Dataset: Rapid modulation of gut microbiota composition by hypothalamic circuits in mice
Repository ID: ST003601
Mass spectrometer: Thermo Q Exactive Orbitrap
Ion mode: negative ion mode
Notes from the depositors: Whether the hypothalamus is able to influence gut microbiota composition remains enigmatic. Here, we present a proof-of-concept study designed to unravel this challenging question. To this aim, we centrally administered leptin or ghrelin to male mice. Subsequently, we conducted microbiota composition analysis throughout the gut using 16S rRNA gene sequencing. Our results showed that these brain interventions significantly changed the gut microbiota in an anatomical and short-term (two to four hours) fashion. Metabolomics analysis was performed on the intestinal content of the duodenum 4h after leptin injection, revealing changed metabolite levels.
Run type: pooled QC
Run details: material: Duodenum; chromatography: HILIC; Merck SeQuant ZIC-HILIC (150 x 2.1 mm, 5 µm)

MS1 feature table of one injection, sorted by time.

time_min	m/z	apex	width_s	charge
23.65	277.9063	9.2e4	48	-
23.65	220.8736	8.7e4	52	-
23.65	270.9350	4.8e4	68	-
23.65	247.8984	3.2e4	23	-
23.65	165.9099	3.1e4	19	-
23.71	226.9097	4.5e5	39	-
23.71	218.8768	2.9e5	48	-
23.71	260.9160	2.4e5	48	-
23.71	209.9197	2.3e5	52	-
23.71	228.9050	2.0e5	39	-
23.71	148.9198	1.5e5	52	-
23.71	340.8598	9.5e4	39	-
23.71	342.8553	6.4e4	35	-
23.71	206.9452	5.2e4	32	-
23.71	357.8501	4.9e4	23	-
23.71	249.8920	4.9e4	52	-
23.71	258.9369	4.3e4	71	-
23.71	153.9010	3.4e4	23	-
23.71	119.0363	3.0e4	29	-
23.71	243.0098	2.8e4	36	-
23.71	194.0829	2.7e4	29	-
23.76	146.9246	4.4e5	35	-
23.76	216.8812	3.6e5	29	-
23.76	211.9142	1.6e5	286	-
23.76	102.9346	1.0e5	42	-
23.76	182.9201	9.6e4	23	-
23.76	136.8958	9.4e4	58	-
23.76	294.8965	7.7e4	52	-
23.76	190.9504	6.8e4	29	-
23.76	146.9611	6.5e4	42	-
23.76	196.9223	6.4e4	29	-
23.76	163.9147	6.2e4	39	-
23.76	182.9009	5.6e4	45	-
23.76	388.8414	4.9e4	35	-
23.76	392.8374	4.5e4	19	-
23.76	244.8965	3.8e4	55	-
23.76	250.8875	3.8e4	48	-
23.76	390.8408	3.7e4	26	-
23.76	230.9028	3.5e4	13	-
23.76	124.0416	3.4e4	32	-
23.76	149.0479	3.2e4	26	-
23.76	138.8921	3.1e4	23	-
23.82	68.9958	4.7e5	26	-
23.82	182.9812	7.9e4	23	-
23.82	148.9401	7.4e4	52	-
23.82	90.9344	7.1e4	97	-
23.82	228.9827	5.9e4	52	-
23.82	184.9158	4.4e4	19	-
23.82	180.0676	3.1e4	39	-
23.82	359.8447	2.4e4	16	-
23.87	90.9810	3.9e5	45	-
23.87	338.8592	3.8e4	29	-
23.92	102.9497	5.1e4	48	-
23.92	112.0417	4.6e4	87	-
23.92	199.8912	4.1e4	26	-
23.92	345.8942	4.0e4	74	-
23.92	191.9307	3.8e4	48	-
23.92	207.9403	3.6e4	39	-
23.92	243.0623	2.5e4	32	-
23.92	177.0417	2.1e4	29	-
23.98	84.9912	1.4e5	55	-
23.98	90.9938	1.3e5	58	-
23.98	92.0107	8.9e4	113	-
23.98	129.9376	3.6e4	16	-
23.98	165.9301	3.6e4	42	-
23.98	175.0030	3.0e4	26	-
24.03	150.9355	4.1e4	52	-
24.03	195.8559	4.0e4	22	-
24.03	159.0674	3.7e4	152	-
24.03	279.9018	3.0e4	55	-
24.08	94.9725	1.6e5	756	-
24.08	84.9437	6.3e4	271	-
24.08	246.8951	5.2e4	71	-
24.08	136.0526	3.0e4	16	-
24.14	68.9958	4.7e5	26	-
24.14	91.0277	3.7e5	22	-
24.14	91.9908	6.7e4	94	-
24.14	310.8433	2.8e4	22	-
24.19	129.0319	4.8e4	26	-
24.19	127.9406	2.9e4	32	-
24.24	91.0268	2.8e5	19	-
24.24	91.0157	1.2e5	68	-
24.24	144.9787	3.1e4	48	-
24.30	87.0094	6.2e5	257	-
24.30	117.9299	4.0e4	45	-
24.30	181.0378	4.0e4	55	-
24.30	312.0950	2.9e4	13	-
24.30	226.9667	2.1e4	29	-
24.35	68.0142	4.0e4	100	-
24.35	399.2753	3.3e4	39	-
24.35	191.8598	3.1e4	32	-
24.35	245.9036	2.4e4	36	-
24.35	61.9752	1.8e4	48	-
24.41	176.8442	4.4e4	64	-
24.46	228.9990	1.5e5	55	-
24.46	91.0188	1.1e5	19	-
24.51	91.0283	2.6e5	19	-
24.51	145.8632	3.4e4	16	-
24.57	159.1038	3.3e4	42	-
24.62	248.9604	1.2e5	110	-
24.62	129.0319	4.4e4	29	-
24.62	264.9342	4.1e4	35	-
24.67	158.0582	3.1e4	35	-
24.73	177.9533	4.7e4	16	-
24.73	177.0414	2.8e4	26	-
24.78	68.9958	5.0e5	26	-
24.78	157.0129	2.7e5	228	-
24.78	90.9828	9.7e4	39	-
24.78	213.9113	8.4e4	106	-
24.78	178.9213	3.9e4	202	-
24.78	214.9541	3.7e4	42	-
24.78	299.9189	3.1e4	29	-
24.84	265.9504	6.2e4	84	-
24.84	126.0210	4.9e4	61	-
24.84	219.0150	4.3e4	58	-
24.89	249.8917	2.8e4	19	-
24.94	91.0270	3.7e5	26	-
24.94	224.9091	1.3e5	314	-
24.94	143.0362	3.3e4	26	-
24.94	666.1635	2.4e4	32	-
25.00	90.9811	3.9e5	52	-
25.00	292.8960	5.3e4	180	-
25.00	103.0048	4.2e4	55	-
25.05	279.2329	5.5e4	61	-
25.05	178.8442	4.1e4	23	-
25.05	158.0833	3.0e4	94	-
25.05	346.0559	2.6e4	58	-
25.16	91.0276	3.6e5	23	-
25.16	130.9935	6.3e4	202	-
25.16	191.9295	4.0e4	71	-
25.21	159.9730	1.5e5	434	-
25.21	240.9024	9.7e4	192	-
25.21	112.9911	5.9e4	19	-
25.21	130.0521	5.1e4	225	-
25.21	191.8630	4.0e4	90	-
25.21	183.0555	2.8e4	23	-
25.27	159.9874	5.7e4	161	-
25.27	316.8746	5.4e4	55	-
25.27	214.8916	5.2e4	42	-
25.27	138.0321	3.8e4	39	-
25.27	139.8739	3.5e4	36	-
25.27	266.9249	2.9e4	19	-
25.27	192.0343	2.6e4	23	-
25.32	143.8662	1.6e5	58	-
25.32	209.9496	8.8e4	141	-
25.32	176.8443	3.3e4	23	-
25.32	68.0142	2.9e4	29	-
25.37	91.0278	3.3e5	19	-
25.37	312.0950	3.9e4	26	-
25.43	91.0110	1.6e5	36	-
25.43	115.0161	5.3e4	90	-
25.48	190.8556	2.8e4	29	-
25.54	90.9815	3.5e5	39	-
25.54	195.8559	1.2e5	96	-
25.54	239.9038	1.1e5	100	-
25.54	235.9264	4.8e4	157	-
25.54	196.9476	3.1e4	39	-
25.59	68.9958	5.5e5	55	-
25.59	143.8661	2.1e5	32	-
25.59	197.8528	1.2e5	93	-
25.59	164.9581	6.3e4	116	-
25.59	244.9855	4.8e4	93	-
25.59	129.0319	4.3e4	36	-
25.59	160.8979	3.8e4	55	-
25.59	136.0527	3.2e4	67	-
25.59	256.9368	2.4e4	26	-
25.64	129.9770	9.0e5	695	-
25.64	182.9961	1.3e5	68	-
25.64	174.8295	6.4e4	19	-
25.64	160.9633	5.4e4	180	-
25.64	157.9717	4.7e4	87	-
25.64	214.9542	4.1e4	45	-
25.64	175.0032	3.3e4	81	-
25.64	193.0363	3.0e4	128	-
25.64	145.0882	2.2e4	19	-
25.70	168.8372	1.4e5	135	-
25.70	154.9973	6.4e4	202	-
25.70	199.8504	5.3e4	154	-
25.75	224.9999	5.4e4	196	-
25.86	170.8342	2.0e5	144	-
25.91	129.9375	3.7e4	22	-
25.91	155.8754	3.3e4	16	-
25.91	156.0063	3.0e4	22	-
25.91	61.9753	2.2e4	38	-
25.96	91.0217	6.8e4	122	-
25.96	196.9476	3.3e4	32	-
26.02	172.8311	1.1e5	128	-
26.02	183.0050	4.3e4	93	-
26.02	134.0189	3.2e4	29	-
26.07	187.8704	8.5e4	119	-
26.07	146.9732	7.8e4	229	-
26.07	149.0478	3.7e4	38	-
26.12	191.9295	4.3e4	16	-
26.12	127.0414	3.8e4	32	-
26.12	160.8801	3.6e4	67	-
26.12	201.8487	3.0e4	19	-
26.18	91.0271	3.8e5	13	-
26.18	155.0474	2.9e4	16	-
26.23	187.8528	8.0e4	90	-
26.23	189.8500	5.6e4	42	-
26.23	238.9320	4.3e4	196	-
26.23	305.8762	4.1e4	58	-
26.23	228.0646	4.0e4	106	-
26.23	299.9191	3.5e4	48	-
26.28	66.0097	1.3e5	109	-
26.28	181.9481	7.4e4	163	-
26.28	225.9269	6.6e4	135	-
26.28	213.9172	5.4e4	118	-
26.28	153.0317	4.2e4	80	-
26.28	219.0149	4.0e4	32	-
26.28	232.9249	3.8e4	96	-
26.34	68.9958	6.4e5	54	-
26.34	140.9873	5.4e5	228	-
26.34	215.8812	1.8e5	240	-
26.34	84.9912	1.6e5	116	-
26.34	213.8841	1.4e5	224	-
26.34	236.9535	7.6e4	150	-
26.34	312.9287	4.6e4	29	-
26.34	254.0152	3.5e4	48	-
26.34	119.0362	3.0e4	32	-
26.39	91.0283	2.6e5	22	-
26.39	282.9405	5.2e4	86	-
26.44	194.9063	2.5e4	32	-
26.50	210.8677	3.9e4	35	-
26.50	195.0518	3.2e4	83	-
26.60	182.9829	2.3e5	90	-
26.60	228.9826	1.1e5	51	-
26.60	195.9066	7.7e4	70	-
26.60	187.9351	5.6e4	147	-
26.60	127.9405	4.9e4	89	-
26.60	335.8912	4.7e4	48	-
26.60	147.9713	3.5e4	26	-
26.66	183.0046	4.4e4	32	-
26.66	160.8981	3.7e4	112	-
26.71	214.9542	4.8e4	41	-
26.71	432.8385	3.4e4	26	-
26.76	68.9957	6.7e5	13	-
26.76	186.8984	3.9e5	231	-
26.76	71.0139	1.6e5	112	-
26.76	237.9504	1.0e5	112	-
26.76	152.9970	4.1e4	64	-
26.76	136.9925	2.3e4	26	-
26.81	91.0276	3.7e5	89	-
26.87	142.9829	9.3e4	189	-
26.87	316.8746	4.8e4	29	-
26.87	255.9218	4.6e4	189	-
26.87	165.9071	3.2e4	19	-
26.87	228.0643	3.1e4	32	-
26.87	140.9817	2.6e4	19	-
26.92	175.0032	4.1e4	35	-
26.92	141.9868	3.3e4	41	-
26.92	201.9068	3.3e4	22	-
26.92	279.2328	2.8e4	22	-
26.97	154.9294	6.5e4	134	-
26.97	69.0094	6.0e4	118	-
26.97	325.8623	3.4e4	29	-
27.03	235.9538	8.1e5	218	-
27.03	122.8955	2.9e5	250	-
27.03	172.9587	1.9e5	166	-
27.03	188.8955	1.4e5	186	-
27.03	229.0096	6.5e4	38	-
27.03	144.9687	5.0e4	29	-
27.03	130.0885	4.9e4	19	-
27.03	129.0318	3.8e4	64	-
27.03	176.8442	3.7e4	16	-
27.03	363.8347	3.4e4	108	-
27.03	159.0674	3.4e4	48	-
27.08	182.9826	2.1e5	19	-
27.08	265.8770	8.7e4	199	-
27.08	183.0046	6.8e4	83	-
27.08	145.8633	6.6e4	134	-
27.08	186.8926	5.0e4	121	-
27.08	160.8802	4.1e4	29	-
27.08	157.9718	4.0e4	54	-
27.08	196.9475	2.4e4	22	-
27.13	90.9803	2.8e5	19	-
27.13	124.8923	9.8e4	179	-
27.13	145.9509	7.2e4	147	-
27.13	191.8633	5.2e4	121	-
27.13	134.0188	4.6e4	32	-
27.13	141.9249	4.3e4	29	-
27.13	115.0161	3.3e4	64	-
27.19	90.9813	3.7e5	35	-
27.19	91.0285	2.6e5	22	-
27.19	182.9961	1.3e5	32	-
27.19	313.9308	7.3e4	89	-
27.19	209.9348	6.8e4	141	-
27.19	183.8492	3.4e4	29	-
27.24	208.9351	5.1e5	195	-
27.24	112.9910	7.4e4	51	-
27.24	146.9841	7.4e4	77	-
27.24	286.9116	6.8e4	96	-
27.24	214.8917	6.4e4	141	-
27.24	299.9189	5.5e4	99	-
27.24	272.8822	3.8e4	48	-
27.29	68.9958	7.8e5	26	-
27.29	212.8853	4.6e5	237	-
27.29	187.8526	9.2e4	16	-
27.29	194.9064	7.9e4	32	-
27.29	417.8726	4.9e4	41	-
27.29	289.0674	4.9e4	221	-
27.35	86.0001	5.2e5	115	-
27.35	157.9773	2.3e5	160	-
27.35	104.9551	1.3e5	304	-
27.35	132.9556	1.0e5	89	-
27.35	150.9926	4.4e4	61	-
27.35	390.8541	4.3e4	16	-
27.35	266.9244	3.4e4	54	-
27.35	247.9885	2.4e4	19	-
27.40	210.9321	2.0e5	182	-
27.40	144.9786	4.9e4	269	-
27.40	178.9213	4.8e4	48	-
27.40	220.9272	4.4e4	179	-
27.40	265.1476	3.7e4	19	-
27.40	208.9739	3.4e4	26	-
27.45	182.9978	2.1e5	61	-
27.45	61.9862	7.1e4	70	-
27.45	132.0315	6.2e4	218	-
27.45	112.0166	5.0e4	80	-
27.45	145.0631	4.9e4	77	-
27.45	62.0014	2.8e4	147	-
27.51	401.8988	5.8e4	67	-
27.51	162.8472	4.1e4	25	-
27.51	123.9032	3.7e4	35	-
27.51	160.9165	3.6e4	19	-
27.56	199.8875	8.9e4	93	-
27.56	147.9713	3.2e4	26	-
27.61	91.0277	2.9e5	29	-
27.61	201.9066	4.6e4	32	-
27.66	295.8198	3.9e4	93	-
27.72	80.9753	7.2e5	444	-
27.72	315.8334	2.2e5	106	-
27.72	187.8701	9.9e4	153	-
27.72	92.0107	8.3e4	54	-
27.72	374.8799	7.4e4	61	-
27.72	347.8609	6.9e4	115	-
27.77	86.0001	6.8e5	35	-
27.77	317.8303	1.8e5	99	-
27.77	163.8739	1.3e5	247	-
27.77	264.8799	8.5e4	86	-
27.77	349.8580	5.5e4	131	-
27.77	282.8409	5.2e4	115	-
27.77	229.9375	4.9e4	134	-
27.77	155.0474	4.6e4	89	-
27.77	399.2751	3.0e4	29	-
27.77	325.8623	2.8e4	16	-
27.88	262.8829	1.2e5	141	-
27.88	187.8530	1.1e5	109	-
27.88	316.9102	4.5e4	141	-
27.88	191.9294	3.4e4	22	-
27.88	135.0212	3.4e4	42	-
27.93	161.8768	7.8e5	192	-
27.93	289.9019	1.6e5	182	-
27.93	187.9425	9.5e4	157	-
27.93	332.8951	8.6e4	150	-
27.93	210.9698	8.1e4	16	-
27.93	189.8707	6.4e4	109	-
27.93	390.8539	4.4e4	67	-
27.93	319.8271	4.3e4	38	-
27.93	101.0255	3.9e4	119	-
27.93	127.9405	3.9e4	45	-
27.98	68.9958	8.7e5	45	-
27.98	316.9212	1.9e5	179	-
27.98	112.9907	8.6e4	151	-
27.98	116.0367	4.9e4	147	-
27.98	160.9633	3.3e4	32	-
28.04	182.9816	3.0e5	96	-
28.04	187.8708	1.2e5	119	-
28.04	232.9316	1.1e5	42	-
28.04	63.9925	8.7e4	208	-
28.04	291.8990	6.4e4	96	-
28.04	219.0150	5.0e4	154	-
28.04	188.8587	4.3e4	250	-
28.04	307.8731	4.1e4	26	-
28.04	130.0885	3.7e4	48	-
28.04	191.0203	3.7e4	51	-
28.04	293.8229	3.3e4	103	-
28.04	303.2325	3.0e4	23	-
28.04	338.8129	3.0e4	39	-
28.04	158.0832	3.0e4	48	-
28.04	162.0320	2.8e4	26	-
28.09	143.8662	3.8e5	214	-
28.09	168.8880	2.7e5	260	-
28.09	240.9110	1.7e5	279	-
28.09	157.8844	1.1e5	83	-
28.09	170.8851	9.9e4	118	-
28.09	267.8476	8.2e4	67	-
28.09	153.9011	6.6e4	61	-
28.09	238.8586	6.5e4	147	-
28.09	162.8471	6.1e4	23	-
28.09	210.8676	5.9e4	39	-
28.09	322.8389	5.2e4	150	-
28.09	196.9212	4.0e4	26	-
28.09	101.9825	3.9e4	19	-
28.09	142.9974	3.3e4	55	-
28.09	147.9714	2.8e4	35	-
28.14	237.8614	7.0e4	93	-
28.20	126.8823	1.4e5	182	-
28.20	187.8735	1.0e5	90	-
28.20	248.8870	7.6e4	182	-
